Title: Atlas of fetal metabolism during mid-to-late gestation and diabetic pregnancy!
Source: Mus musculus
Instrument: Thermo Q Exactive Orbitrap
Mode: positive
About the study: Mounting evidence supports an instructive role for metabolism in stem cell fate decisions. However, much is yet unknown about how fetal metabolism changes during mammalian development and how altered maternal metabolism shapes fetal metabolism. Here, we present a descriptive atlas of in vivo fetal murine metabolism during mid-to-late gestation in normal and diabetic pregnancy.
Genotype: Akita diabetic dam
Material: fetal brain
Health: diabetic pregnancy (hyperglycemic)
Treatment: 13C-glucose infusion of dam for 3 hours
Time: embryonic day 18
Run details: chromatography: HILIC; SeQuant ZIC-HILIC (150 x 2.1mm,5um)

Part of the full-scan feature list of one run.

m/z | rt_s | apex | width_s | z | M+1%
104.0745 | 640 | 6.4e3 | 24 | - | -
216.0192 | 644 | 1.1e5 | 17 | - | -
217.0226 | 644 | 1.1e5 | 17 | - | -
298.1868 | 644 | 7.3e4 | 38 | 1 | 15
230.9899 | 644 | 6.3e4 | 17 | - | -
175.1440 | 644 | 4.5e4 | 21 | - | -
297.0563 | 644 | 4.5e4 | 24 | - | -
189.0920 | 644 | 4.2e4 | 31 | - | -
218.0259 | 644 | 3.1e4 | 14 | - | -
189.1322 | 644 | 2.7e4 | 21 | - | -
189.2307 | 644 | 2.7e4 | 14 | - | -
236.9980 | 644 | 2.3e4 | 28 | - | -
256.0297 | 644 | 2.3e4 | 21 | - | -
232.9967 | 644 | 1.9e4 | 14 | - | -
231.9929 | 644 | 1.9e4 | 14 | - | -
189.1667 | 644 | 1.9e4 | 17 | - | -
298.0594 | 644 | 1.7e4 | 21 | - | -
189.1236 | 644 | 1.4e4 | 31 | - | -
368.0405 | 644 | 1.3e4 | 14 | - | -
200.1280 | 644 | 8.1e3 | 80 | - | -
192.1673 | 644 | 7.1e3 | 124 | - | -
606.0831 | 647 | 6.6e4 | 21 | 1 | 46
264.0709 | 647 | 4.0e4 | 17 | - | -
609.0931 | 647 | 1.7e4 | 17 | - | -
286.0529 | 647 | 1.6e4 | 14 | - | -
189.1849 | 647 | 1.5e4 | 28 | - | -
628.0657 | 647 | 1.4e4 | 14 | - | -
278.0116 | 647 | 1.3e4 | 21 | - | -
274.2734 | 647 | 8.2e3 | 97 | - | -
191.1280 | 647 | 6.9e3 | 28 | - | -
143.0484 | 647 | 6.0e3 | 80 | - | -
341.0026 | 651 | 8.3e4 | 31 | 1 | 17
406.1447 | 651 | 4.3e4 | 17 | - | -
185.1284 | 651 | 4.1e4 | 24 | - | -
213.1203 | 651 | 2.1e4 | 24 | - | -
240.9247 | 651 | 9.8e3 | 90 | - | -
117.1388 | 651 | 6.6e3 | 69 | - | -
186.1123 | 651 | 6.6e3 | 87 | - | -
212.0908 | 654 | 1.5e5 | 49 | - | -
369.2488 | 654 | 1.3e5 | 28 | 1 | 19
322.9920 | 654 | 2.9e4 | 31 | - | -
402.2258 | 654 | 2.3e4 | 24 | - | -
191.1300 | 654 | 1.0e4 | 14 | - | -
133.1131 | 657 | 6.4e4 | 24 | - | -
133.1371 | 657 | 4.7e4 | 28 | - | -
212.0585 | 657 | 3.5e4 | 31 | - | -
483.9911 | 657 | 2.9e4 | 24 | - | -
527.0332 | 657 | 1.6e4 | 17 | - | -
133.1176 | 657 | 1.6e4 | 28 | - | -
104.0823 | 657 | 8.1e3 | 73 | - | -
81.0176 | 657 | 6.8e3 | 87 | - | -
464.0804 | 661 | 2.3e5 | 17 | 1 | 41
357.2488 | 661 | 1.4e5 | 28 | 1 | 16
155.0789 | 661 | 1.1e5 | 24 | 1 | 8
344.1842 | 661 | 7.9e4 | 21 | 1 | 14
306.0925 | 661 | 7.1e4 | 17 | - | -
136.1071 | 661 | 4.9e4 | 24 | - | -
486.0622 | 661 | 3.7e4 | 17 | 1 | 47
177.0609 | 661 | 3.1e4 | 28 | - | -
179.1283 | 661 | 3.0e4 | 24 | - | -
328.0745 | 661 | 2.6e4 | 17 | - | -
177.0869 | 661 | 1.8e4 | 24 | - | -
195.0589 | 661 | 1.5e4 | 24 | - | -
196.0929 | 661 | 1.4e4 | 24 | - | -
171.0531 | 661 | 1.4e4 | 49 | - | -
275.0371 | 661 | 9.9e3 | 17 | - | -
119.0809 | 661 | 9.0e3 | 14 | - | -
252.0628 | 661 | 8.7e3 | 17 | - | -
150.0266 | 661 | 6.6e3 | 56 | - | -
235.0513 | 661 | 6.2e3 | 17 | - | -
133.0569 | 664 | 8.0e4 | 21 | - | -
133.1391 | 664 | 5.2e4 | 24 | - | -
133.1150 | 664 | 4.7e4 | 21 | - | -
163.1075 | 664 | 3.4e4 | 28 | - | -
188.1755 | 664 | 2.2e4 | 77 | - | -
137.1104 | 664 | 1.6e4 | 24 | - | -
133.1039 | 664 | 1.6e4 | 24 | - | -
116.1063 | 664 | 1.3e4 | 46 | - | -
253.0966 | 664 | 9.8e3 | 24 | - | -
212.1265 | 668 | 6.9e4 | 63 | - | -
306.0748 | 668 | 5.7e4 | 17 | - | -
340.0623 | 668 | 1.5e4 | 28 | - | -
89.1078 | 668 | 1.1e4 | 86 | - | -
260.0101 | 668 | 8.9e3 | 110 | - | -
246.2424 | 668 | 6.7e3 | 90 | - | -
289.1499 | 668 | 5.8e3 | 18 | - | -
424.1012 | 671 | 4.2e4 | 17 | - | -
372.0345 | 671 | 3.4e4 | 21 | - | -
328.0567 | 671 | 1.3e4 | 14 | - | -
446.0830 | 671 | 1.1e4 | 14 | - | -
434.1393 | 671 | 7.6e3 | 14 | - | -
185.9902 | 671 | 6.8e3 | 66 | - | -
250.0374 | 675 | 1.9e4 | 35 | - | -
161.1199 | 675 | 1.7e4 | 21 | - | -
243.1573 | 675 | 1.1e4 | 28 | - | -
354.0351 | 675 | 9.9e3 | 66 | - | -
262.9065 | 675 | 8.5e3 | 63 | - | -
280.9833 | 675 | 8.0e3 | 70 | - | -
190.1314 | 675 | 7.3e3 | 18 | - | -
218.1498 | 675 | 6.8e3 | 18 | - | -
144.1018 | 678 | 4.2e4 | 32 | - | -
203.0064 | 678 | 3.9e4 | 127 | - | -
340.0185 | 678 | 1.7e4 | 18 | - | -
221.0168 | 678 | 9.6e3 | 94 | - | -
118.0728 | 678 | 7.8e3 | 76 | - | -
171.0882 | 678 | 7.4e3 | 35 | - | -
375.9370 | 678 | 7.4e3 | 56 | - | -
300.8910 | 678 | 5.9e3 | 39 | - | -
370.2327 | 678 | 5.0e3 | 39 | - | -
372.2154 | 682 | 9.2e4 | 24 | 1 | 13
183.1102 | 682 | 7.3e4 | 24 | - | -
212.0105 | 682 | 5.7e4 | 25 | - | -
362.9844 | 682 | 4.6e4 | 32 | - | -
162.1254 | 682 | 3.4e4 | 21 | - | -
205.0923 | 682 | 2.5e4 | 24 | - | -
188.1391 | 682 | 1.9e4 | 24 | - | -
281.0867 | 682 | 1.4e4 | 18 | - | -
223.0900 | 682 | 1.2e4 | 18 | - | -
384.9664 | 682 | 1.0e4 | 56 | - | -
281.1277 | 682 | 7.8e3 | 18 | - | -
244.0330 | 682 | 7.5e3 | 56 | - | -
303.0687 | 682 | 6.4e3 | 14 | - | -
391.9598 | 682 | 6.0e3 | 42 | - | -
400.8865 | 682 | 6.0e3 | 46 | - | -
172.1693 | 682 | 5.6e3 | 39 | - | -
358.0291 | 685 | 5.9e4 | 25 | - | -
161.0732 | 685 | 4.3e4 | 21 | - | -
161.1214 | 685 | 3.0e4 | 24 | - | -
161.1225 | 685 | 2.5e4 | 14 | - | -
161.1002 | 685 | 1.2e4 | 14 | - | -
406.1447 | 685 | 1.0e4 | 18 | - | -
205.1181 | 685 | 7.9e3 | 42 | - | -
161.1170 | 685 | 7.6e3 | 18 | - | -
598.0670 | 689 | 8.4e4 | 18 | 1 | 23
603.0234 | 689 | 2.7e4 | 21 | - | -
161.1525 | 689 | 2.6e4 | 24 | - | -
160.0756 | 692 | 6.3e4 | 49 | - | -
405.0088 | 692 | 1.7e4 | 18 | - | -
158.9219 | 692 | 1.2e4 | 80 | - | -
422.0351 | 692 | 8.9e3 | 18 | - | -
274.1757 | 692 | 6.5e3 | 59 | - | -
177.1021 | 696 | 6.9e4 | 42 | 1 | 11
161.0756 | 696 | 2.5e4 | 35 | - | -
217.9498 | 696 | 2.2e4 | 87 | - | -
161.1840 | 696 | 2.0e4 | 35 | - | -
563.9763 | 696 | 1.5e4 | 32 | - | -
499.0790 | 696 | 1.5e4 | 18 | - | -
585.9587 | 696 | 7.4e3 | 18 | - | -
183.9746 | 696 | 4.7e3 | 18 | - | -
523.9970 | 699 | 7.7e4 | 35 | 1 | 14
164.9299 | 699 | 3.1e4 | 77 | - | -
261.1205 | 699 | 2.6e4 | 56 | - | -
162.9289 | 699 | 1.9e4 | 66 | - | -
160.1079 | 699 | 1.6e4 | 35 | - | -
242.9989 | 699 | 1.5e4 | 80 | - | -
545.9813 | 699 | 1.4e4 | 25 | - | -
202.9214 | 699 | 1.4e4 | 59 | - | -
319.1603 | 699 | 1.2e4 | 28 | - | -
274.0565 | 699 | 1.1e4 | 53 | - | -
562.9928 | 699 | 1.1e4 | 28 | - | -
297.9602 | 699 | 9.4e3 | 70 | - | -
586.9928 | 699 | 9.1e3 | 25 | - | -
96.9577 | 699 | 8.7e3 | 87 | - | -
239.9320 | 699 | 8.6e3 | 70 | - | -
277.0945 | 699 | 7.9e3 | 73 | - | -
171.1723 | 699 | 7.7e3 | 42 | - | -
180.9038 | 699 | 7.4e3 | 46 | - | -
581.0033 | 699 | 6.9e3 | 28 | - | -
212.0332 | 699 | 6.6e3 | 42 | - | -
312.9996 | 699 | 6.3e3 | 18 | - | -
244.0784 | 699 | 6.2e3 | 21 | - | -
202.1437 | 699 | 4.4e3 | 14 | - | -
177.9935 | 699 | 4.4e3 | 25 | - | -
142.9480 | 703 | 8.2e4 | 84 | - | -
128.9535 | 703 | 4.1e4 | 66 | - | -
144.9273 | 703 | 2.2e4 | 63 | - | -
220.9248 | 703 | 2.2e4 | 84 | - | -
120.9724 | 703 | 2.0e4 | 66 | - | -
203.0525 | 703 | 1.7e4 | 42 | - | -
275.0905 | 703 | 1.6e4 | 60 | - | -
223.9541 | 703 | 1.5e4 | 70 | - | -
203.9556 | 703 | 1.5e4 | 49 | - | -
256.0585 | 703 | 1.4e4 | 70 | - | -
202.0683 | 703 | 9.2e3 | 42 | - | -
180.0616 | 703 | 8.9e3 | 49 | - | -
222.9204 | 703 | 7.4e3 | 46 | - | -
136.9497 | 703 | 7.1e3 | 49 | - | -
405.1984 | 703 | 6.7e3 | 35 | - | -
205.0041 | 703 | 6.2e3 | 49 | - | -
346.9811 | 703 | 6.1e3 | 35 | - | -
179.0276 | 703 | 6.1e3 | 35 | - | -
250.9939 | 703 | 6.0e3 | 39 | - | -
226.9362 | 703 | 5.6e3 | 18 | - | -
261.1913 | 703 | 5.6e3 | 18 | - | -
193.0946 | 707 | 4.2e4 | 49 | - | -
122.0064 | 707 | 3.1e4 | 73 | - | -
209.0687 | 707 | 2.6e4 | 32 | - | -
201.9725 | 707 | 1.9e4 | 77 | - | -
186.9439 | 707 | 1.7e4 | 53 | - | -
168.9458 | 707 | 1.2e4 | 63 | - | -
